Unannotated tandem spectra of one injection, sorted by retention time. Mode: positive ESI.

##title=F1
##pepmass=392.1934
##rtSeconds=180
> 392.196 0.873
> 383.101 0.135
> 373.130 0.140
> 341.061 0.142
> 332.143 0.129
> 331.108 0.144
> 319.277 0.142
> 284.132 0.150
> 262.125 0.152
> 261.152 0.172
> 260.152 1.000
> 253.108 0.129
> 246.278 0.129
> 243.109 0.127
> 241.082 0.191
> 239.132 0.140
> 239.097 0.160
> 207.103 0.127
> 194.105 0.142
> 191.143 0.135
> 181.086 0.177
> 181.050 0.207
> 172.130 0.144
> 171.065 0.135
> 161.059 0.193
> 160.073 0.133
> 151.082 0.140
> 149.068 0.183

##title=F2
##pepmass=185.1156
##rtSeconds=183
> 185.115 1.000
> 182.067 0.176
> 181.115 0.205
> 173.061 0.291
> 173.043 0.259
> 170.060 0.385
> 168.140 0.180
> 164.082 0.198
> 163.940 0.230
> 162.051 0.183
> 161.973 0.183
> 149.106 0.248
> 145.106 0.194
> 143.999 0.212
> 142.137 0.216
> 142.076 0.230
> 139.114 0.439
> 127.090 0.273
> 126.063 0.241
> 125.100 0.248
> 121.102 0.252
> 120.090 0.216
> 114.097 0.209
> 101.060 0.371
> 98.976 0.212
> 93.067 0.309
> 81.073 0.209
> 79.059 0.227

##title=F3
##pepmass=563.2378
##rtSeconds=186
> 563.239 0.528
> 489.520 0.112
> 445.248 0.103
> 391.718 0.110
> 365.134 0.109
> 337.104 0.197
> 323.185 0.126
> 321.131 0.192
> 319.105 1.000
> 306.142 0.150
> 303.189 0.151
> 302.100 0.386
> 301.143 0.123
> 301.095 0.552
> 283.119 0.124
> 268.162 0.113
> 267.160 0.372
> 263.078 0.115
> 261.106 0.121
> 245.073 0.322
> 228.061 0.139
> 227.061 0.408
> 213.141 0.113
> 209.050 0.259
> 189.027 0.101
> 188.077 0.104
> 181.053 0.117
> 176.984 0.101

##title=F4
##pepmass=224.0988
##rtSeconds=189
> 224.098 0.757
> 207.137 0.764
> 205.117 0.485
> 205.086 0.610
> 205.054 0.698
> 193.063 0.515
> 190.135 0.427
> 189.117 0.573
> 170.865 0.559
> 169.063 0.544
> 166.075 0.427
> 161.094 0.441
> 160.076 0.500
> 160.055 0.919
> 159.076 0.427
> 155.062 0.963
> 151.016 0.448
> 139.077 0.412
> 136.081 0.434
> 129.094 1.000
> 115.037 0.448
> 106.040 0.412
> 105.068 0.838
> 105.031 0.463
> 99.083 0.515
> 99.046 0.537
> 81.034 0.507
> 79.017 0.427

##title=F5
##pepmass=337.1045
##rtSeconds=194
> 337.104 1.000
> 335.183 0.145
> 335.140 0.081
> 321.212 0.065
> 319.099 0.054
> 318.214 0.095
> 318.158 0.065
> 297.816 0.058
> 265.105 0.060
> 261.099 0.063
> 257.096 0.059
> 252.133 0.058
> 252.109 0.059
> 249.147 0.056
> 245.105 0.058
> 244.110 0.062
> 243.127 0.055
> 243.032 0.069
> 239.132 0.054
> 235.097 0.054
> 227.057 0.084
> 217.092 0.064
> 216.144 0.054
> 195.077 0.057
> 163.120 0.063
> 125.087 0.066
> 120.081 0.062
> 83.089 0.066

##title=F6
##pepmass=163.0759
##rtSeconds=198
> 163.073 1.000
> 160.076 0.293
> 158.931 0.185
> 153.076 0.246
> 153.053 0.246
> 152.059 0.254
> 151.073 0.271
> 148.019 0.267
> 145.140 0.159
> 145.099 0.147
> 142.064 0.198
> 141.127 0.181
> 140.024 0.108
> 139.983 0.250
> 139.070 0.203
> 135.080 0.237
> 131.042 0.233
> 130.994 0.203
> 123.078 0.043
> 121.967 0.112
> 121.108 0.203
> 106.035 0.332
> 105.119 0.078
> 105.072 0.181
> 105.032 0.681
> 104.913 0.047

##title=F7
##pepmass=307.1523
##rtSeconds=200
> 307.151 0.588
> 299.135 0.087
> 291.134 1.000
> 290.756 0.123
> 289.190 0.094
> 278.142 0.120
> 277.103 0.148
> 273.120 0.135
> 269.202 0.090
> 247.152 0.094
> 247.099 0.117
> 227.174 0.193
> 222.083 0.122
> 219.071 0.097
> 218.139 0.098
> 218.054 0.093
> 216.105 0.084
> 211.070 0.086
> 209.155 0.099
> 187.112 0.084
> 183.109 0.097
> 172.078 0.095
> 155.102 0.135
> 145.108 0.173
> 139.063 0.087
> 123.043 0.098
> 97.067 0.094
> 95.096 0.091

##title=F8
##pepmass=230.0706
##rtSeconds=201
> 230.071 1.000
> 225.060 0.042
> 216.020 0.021
> 215.024 0.082
> 212.099 0.060
> 211.079 0.075
> 208.062 0.027
> 207.057 0.034
> 200.074 0.020
> 199.967 0.021
> 199.020 0.020
> 197.012 0.149
> 185.170 0.024
> 184.170 0.033
> 179.002 0.081
> 177.130 0.021
> 172.098 0.020
> 163.027 0.084
> 160.990 0.201
> 156.111 0.019
> 150.062 0.134
> 149.059 0.160
> 145.017 0.081
> 107.041 0.019
> 106.038 0.093
> 105.034 0.394
> 101.062 0.021

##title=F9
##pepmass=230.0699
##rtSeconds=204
> 230.070 0.670
> 220.084 0.168
> 213.149 0.368
> 212.099 0.152
> 211.077 0.287
> 200.048 0.113
> 196.141 0.178
> 195.174 0.105
> 195.139 1.000
> 177.128 0.133
> 173.120 0.122
> 172.095 0.213
> 167.153 0.125
> 160.061 0.119
> 155.105 0.195
> 153.127 0.157
> 150.063 0.151
> 149.132 0.129
> 149.061 0.275
> 145.017 0.214
> 137.096 0.367
> 135.118 0.238
> 131.072 0.108
> 119.084 0.152
> 119.005 0.132
> 117.066 0.105
> 105.032 0.354
> 93.069 0.108

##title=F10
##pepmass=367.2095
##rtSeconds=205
> 367.208 1.000
> 365.194 0.141
> 365.138 0.215
> 352.225 0.037
> 351.216 0.042
> 350.199 0.066
> 349.199 0.079
> 348.194 0.034
> 331.183 0.043
> 309.170 0.038
> 301.097 0.036
> 282.149 0.050
> 263.124 0.059
> 252.077 0.035
> 251.125 0.132
> 249.150 0.034
> 247.093 0.042
> 238.105 0.044
> 232.113 0.048
> 227.106 0.041
> 213.093 0.048
> 207.129 0.040
> 196.102 0.041
> 195.100 0.216
> 167.108 0.046
> 165.124 0.047
> 149.063 0.036
> 101.058 0.039

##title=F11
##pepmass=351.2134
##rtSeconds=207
> 351.215 1.000
> 349.185 0.099
> 335.154 0.043
> 334.202 0.048
> 333.202 0.087
> 317.219 0.054
> 316.211 0.043
> 310.079 0.048
> 294.774 0.047
> 293.133 0.057
> 272.120 0.051
> 269.180 0.044
> 267.132 0.050
> 264.107 0.064
> 263.136 0.047
> 243.115 0.051
> 238.257 0.045
> 209.117 0.047
> 197.115 0.044
> 193.075 0.047
> 191.107 0.043
> 189.131 0.043
> 181.086 0.074
> 171.127 0.050
> 149.097 0.066
> 105.034 0.059
> 99.043 0.068
> 94.042 0.043

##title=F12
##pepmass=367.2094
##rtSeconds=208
> 367.210 1.000
> 365.192 0.270
> 365.139 0.406
> 349.196 0.149
> 348.125 0.051
> 332.192 0.048
> 331.182 0.046
> 315.196 0.058
> 310.172 0.068
> 309.172 0.154
> 293.139 0.075
> 291.153 0.086
> 284.699 0.044
> 280.092 0.052
> 273.141 0.061
> 266.135 0.044
> 251.126 0.205
> 249.146 0.059
> 234.119 0.051
> 233.076 0.054
> 231.136 0.071
> 205.122 0.050
> 196.106 0.052
> 195.099 0.326
> 192.095 0.045
> 167.113 0.051
> 161.099 0.067
> 153.090 0.061

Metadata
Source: Homo sapiens
Mass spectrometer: maXis (Bruker Daltonics maXis series)
Preparation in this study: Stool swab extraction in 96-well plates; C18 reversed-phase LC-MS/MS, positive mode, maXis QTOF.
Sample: material: human stool
Project: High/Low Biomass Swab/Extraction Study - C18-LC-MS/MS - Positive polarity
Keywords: HighBiomass, LowBiomass
